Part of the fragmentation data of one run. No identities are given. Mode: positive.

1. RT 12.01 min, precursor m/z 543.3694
107.0921/38
166.8313/37
184.0447/43
191.1032/45
199.1429/49
234.0872/123
240.2698/39
259.1504/41
264.2396/35
282.2839/43
290.1885/86
337.2002/37
402.0248/38
511.3952/35
532.4209/37
540.3665/42
541.3860/852
543.3727/1000

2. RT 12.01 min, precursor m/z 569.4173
80.9459/36
104.0671/50
135.0030/38
135.1146/74
149.0292/53
165.0849/58
179.1091/48
182.1546/35
189.0917/45
192.1113/53
197.0710/48
209.1534/40
220.1131/56
299.1668/35
300.3021/48
346.2440/61
388.2408/55
394.1877/38
399.1759/35
400.4112/73
434.3851/36
439.4645/38
452.4811/40
468.3744/41
470.3201/56
487.3293/50
527.2314/41
533.4480/43
537.3868/43
549.4041/50
551.4150/45
555.4427/84
566.4386/63
567.4039/529
567.4814/109
569.4175/1000

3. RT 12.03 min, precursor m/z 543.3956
93.0744/40
219.1052/108
268.1522/46
290.1757/56
529.4532/42
540.4610/54
540.5345/62
541.3860/1000
541.4669/76

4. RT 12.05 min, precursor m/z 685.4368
121.1052/34
142.9409/34
142.9804/40
149.1382/32
157.1018/33
157.1239/77
159.1139/39
175.1348/72
184.0750/203
185.1399/53
271.0800/38
299.2652/35
309.2162/33
330.2046/37
331.2325/45
331.2649/44
332.2384/40
363.2474/57
388.1785/32
406.9636/32
454.0861/51
525.4990/42
562.3666/34
573.5275/32
600.5045/37
627.3806/32
649.4739/37
665.4769/56
667.4973/32
682.5378/61
683.4800/110
683.5239/199
685.4345/1000

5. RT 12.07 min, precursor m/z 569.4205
80.0235/70
133.1013/44
152.0835/44
166.0981/47
167.1813/54
176.1208/46
183.0391/52
189.1225/60
192.1150/52
219.1805/76
224.1615/38
234.0876/135
250.2599/38
264.2741/60
276.1105/51
290.1859/46
346.2579/87
371.0329/40
371.1882/46
373.4165/41
401.2161/47
421.7974/66
432.2152/41
440.0889/40
443.6902/40
472.4283/49
482.2580/40
533.0983/41
550.5354/47
555.4428/66
566.4318/81
566.4825/49
567.4074/443
567.4734/41
567.5576/46
569.4210/1000

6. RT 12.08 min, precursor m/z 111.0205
88.0050/595
89.0029/315
90.0013/119
91.0079/179
97.0096/905
98.0058/185
100.0116/1000
101.0114/202
106.0155/762
109.0217/405
111.0218/214

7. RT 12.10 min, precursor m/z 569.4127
99.0860/28
133.1047/28
155.9626/34
165.0092/32
165.0932/35
167.1071/31
190.1292/27
197.1214/35
202.1224/28
210.1177/28
223.0557/27
234.0866/31
253.2192/31
290.1794/28
318.2117/28
329.2464/36
334.2736/27
340.1039/30
341.3216/31
347.2581/30
349.3141/33
357.2769/30
363.1345/32
366.3694/34
389.0193/46
467.3741/30
509.2435/31
542.8229/32
549.5375/31
566.4354/61
566.5488/33
567.3382/58
567.4077/402
567.4731/34
567.8787/71
569.4147/1000

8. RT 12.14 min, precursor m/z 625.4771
106.9506/49
132.1035/42
135.1203/70
161.1291/75
199.1241/42
230.1537/87
234.1642/52
247.1721/54
257.1212/56
272.1382/51
273.2218/41
278.2251/67
297.2353/60
315.1948/46
316.1956/46
318.2182/87
320.1796/47
326.2121/41
346.2482/49
347.2521/44
404.2809/42
418.9610/51
561.5206/52
579.4411/78
587.1752/49
588.4922/49
605.4955/60
607.4919/98
609.4945/93
613.3929/44
622.0237/62
622.4598/106
623.3312/41
623.3743/51
623.4599/459
625.4757/1000

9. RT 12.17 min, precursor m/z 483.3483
142.1220/63
157.0774/85
161.0624/68
199.1645/43
201.9200/73
204.9279/50
213.1216/55
217.0485/88
235.0576/65
247.0627/78
257.2317/65
257.2666/50
283.8178/70
298.1893/68
336.9081/73
343.3698/63
363.3354/80
391.3615/45
418.3875/55
425.3401/43
427.4004/43
436.4877/80
437.3290/75
438.3486/63
441.2949/78
443.2317/55
465.2676/55
465.3047/48
468.3165/128
469.3325/90
480.2635/45
480.5560/143
481.3306/75
481.3774/103
481.5494/80
483.3423/1000

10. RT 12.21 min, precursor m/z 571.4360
95.0859/76
118.0925/45
132.9966/55
133.1032/35
138.0700/42
147.1160/38
163.1136/74
167.0720/46
196.1155/38
234.0903/95
275.1570/35
287.2762/39
288.1804/40
300.2887/38
317.2051/36
318.2127/98
319.2263/35
320.2307/89
332.2624/36
335.3032/48
376.8451/46
424.3063/43
442.3813/40
450.2543/43
476.5242/36
517.3212/43
524.4229/36
557.4495/45
568.3666/53
568.4144/149
568.5677/51
568.9672/42
569.2908/48
569.4188/545
569.5073/88
571.4336/1000

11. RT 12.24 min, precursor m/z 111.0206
78.9972/157
88.0034/419
97.0102/1000
97.9917/182
98.0088/177
106.0155/227
109.0206/318
111.0219/141

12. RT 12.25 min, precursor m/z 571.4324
81.0669/29
167.0717/38
219.1351/43
234.0895/44
248.1806/31
249.1369/29
266.7064/35
290.1899/29
308.7304/52
318.2202/41
324.2007/31
329.2143/30
352.2616/34
378.7458/43
443.3101/30
513.4343/29
555.4253/29
557.4705/35
568.0752/29
568.4317/132
568.5504/34
569.3206/35
569.4145/711
569.4918/57
571.4295/1000

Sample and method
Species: Mus musculus
Mass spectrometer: maXis
Preparation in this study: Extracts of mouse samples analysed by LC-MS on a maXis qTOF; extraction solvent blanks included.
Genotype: Rag1 knockout
Model: MUP-uPA
Dataset: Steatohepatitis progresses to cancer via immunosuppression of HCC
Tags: HCC, NAFLD, NASH
MassIVE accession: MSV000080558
